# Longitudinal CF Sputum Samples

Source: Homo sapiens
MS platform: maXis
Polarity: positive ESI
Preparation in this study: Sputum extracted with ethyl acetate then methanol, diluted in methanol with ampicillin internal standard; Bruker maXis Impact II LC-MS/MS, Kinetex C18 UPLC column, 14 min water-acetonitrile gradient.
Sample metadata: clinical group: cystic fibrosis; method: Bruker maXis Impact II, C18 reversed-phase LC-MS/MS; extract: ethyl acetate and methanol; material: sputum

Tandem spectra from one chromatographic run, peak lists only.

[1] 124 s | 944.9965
610.6534	999
426.1138	834
773.8919	816
546.0484	798
756.5239	751
773.2452	742
635.8326	724
846.7676	623
684.9913	614
727.1392	568

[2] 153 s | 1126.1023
205.0968	999
188.0700	676
206.0992	262
922.0273	235
943.9760	125
924.0145	110
777.1322	89
818.6234	72
923.0209	71
880.9167	71

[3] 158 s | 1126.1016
205.0963	999
188.0710	946
922.0101	402
206.1010	118
923.0146	115
189.0736	98
276.1326	81
144.0748	73
623.8127	71
1022.9680	68

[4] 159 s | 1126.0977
205.0974	999
188.0708	806
922.0076	396
923.0283	143
189.0779	119
146.0627	103
924.0436	60
923.5871	47
554.2731	43
629.7811	43

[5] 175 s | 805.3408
805.3418	999
803.3732	314
433.1730	231
668.2730	198
226.1201	196
129.1008	194
244.1273	182
687.2979	102
686.2891	93
373.1684	87

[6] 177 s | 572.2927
229.1527	999
230.1542	230
203.1011	152
187.1094	150
245.0790	149
217.1176	93
443.2282	92
572.2892	81
129.0999	80
459.2434	76

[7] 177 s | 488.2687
229.1531	999
201.1223	928
243.1367	761
229.1191	732
215.1396	657
244.0911	606
129.1013	602
197.1273	446
242.1512	437
357.1805	392

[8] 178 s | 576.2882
576.2867	999
348.1656	314
110.0711	179
321.1781	116
320.1696	93
471.2377	91
229.1542	67
234.1446	56
215.1385	52
574.3285	50

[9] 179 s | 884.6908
244.1313	999
331.1642	443
884.6820	181
882.4088	178
631.2782	170
245.1240	158
882.3453	158
535.6194	143
882.6309	141
520.2654	138

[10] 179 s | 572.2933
229.1547	999
230.1574	153
570.2840	139
245.0791	136
110.0715	93
344.1451	75
507.2708	68
116.0684	67
129.1048	65
243.1329	64

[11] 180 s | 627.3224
627.3220	999
625.3175	267
561.2853	181
203.1011	169
215.1395	160
201.1196	149
231.1104	141
487.2500	139
625.2674	134
369.1427	132

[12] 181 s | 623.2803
203.1017	999
231.0975	240
437.2486	198
201.1226	197
235.1117	194
129.1010	171
185.0924	159
215.1358	157
166.0872	151
621.3187	150

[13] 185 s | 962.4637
962.4619	999
960.4865	125
489.2524	113
959.4383	111
229.1568	103
958.4686	103
488.2709	99
560.3417	96
204.1027	87
546.3411	85

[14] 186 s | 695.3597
373.2068	999
693.3569	255
374.2098	241
695.3613	213
321.1540	183
355.1965	88
215.1383	58
481.2061	48
278.1486	45

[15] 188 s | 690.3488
435.1894	999
506.2276	196
251.1046	194
185.1275	168
185.0914	165
268.1267	157
436.1914	130
399.1730	115
417.1793	114
437.1853	102

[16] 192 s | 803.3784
803.3778	999
668.2846	713
686.2961	613
415.2539	435
555.2012	361
559.3055	276
424.2204	268
640.2886	213
311.1308	196
416.2497	194

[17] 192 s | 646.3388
215.1371	999
243.1318	808
201.1210	801
269.1228	774
252.1010	735
129.1012	719
287.1324	670
226.1151	621
229.1169	596
399.1495	575

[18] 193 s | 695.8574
695.8586	999
481.2113	481
215.1379	124
457.2735	123
693.3463	105
692.3428	102
201.1179	101
229.1187	100
693.4119	98
694.2833	93

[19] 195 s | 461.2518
201.1225	999
215.1369	920
243.1326	859
229.1170	736
173.1281	711
233.1492	705
187.1068	646
219.1342	601
228.1351	591
263.1389	582

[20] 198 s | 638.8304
382.2029	999
414.2331	771
400.2185	603
215.1382	582
637.3181	563
636.3270	453
229.1528	452
638.8268	426
464.2555	362
481.2741	359

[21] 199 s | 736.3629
736.3631	999
414.1992	862
693.3565	710
719.3407	624
528.2822	619
441.1756	435
306.1426	404
285.1574	383
509.2358	349
279.1320	338

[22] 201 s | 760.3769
760.3677	999
273.1544	677
229.1186	378
415.2561	278
229.1548	264
243.1334	250
497.2283	236
300.1539	223
743.3457	223
611.2595	221

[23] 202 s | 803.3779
668.2847	999
415.2537	996
803.3762	883
686.2985	685
555.2037	432
424.2171	411
472.2735	369
559.3099	346
669.2874	336
650.2783	308

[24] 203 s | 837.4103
837.4081	999
820.3908	255
794.3953	228
515.2440	192
215.1401	172
244.0901	168
323.1662	159
301.1133	138
441.1754	134
672.3273	124

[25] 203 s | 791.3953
435.1888	999
791.3887	462
286.1705	386
436.1918	216
357.2099	185
229.1545	161
215.1358	136
560.2367	125
201.1212	124
789.4214	124

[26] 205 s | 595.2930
486.2529	999
397.2060	938
595.2842	792
510.2930	770
229.1541	397
284.1232	331
369.2111	307
215.1389	274
593.3290	264
593.2874	262

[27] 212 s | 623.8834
623.8814	999
156.0767	353
215.1388	151
621.3281	134
622.3112	131
201.1204	119
245.0758	104
459.2101	103
173.1249	101
441.2003	101

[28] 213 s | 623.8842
623.8849	999
622.3221	632
215.1369	426
390.2014	410
156.0779	362
621.3322	359
621.2968	354
358.1634	338
229.1507	336
261.1581	336

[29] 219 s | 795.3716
580.2781	999
515.2311	440
300.1423	369
384.1849	351
169.0972	333
581.2843	305
795.3670	283
216.0980	257
471.2573	249
463.2002	213

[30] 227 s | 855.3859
855.3873	999
741.3460	335
531.2091	235
350.1305	181
736.3334	153
368.1460	149
742.3458	144
853.4418	142
846.3834	103
239.1038	102
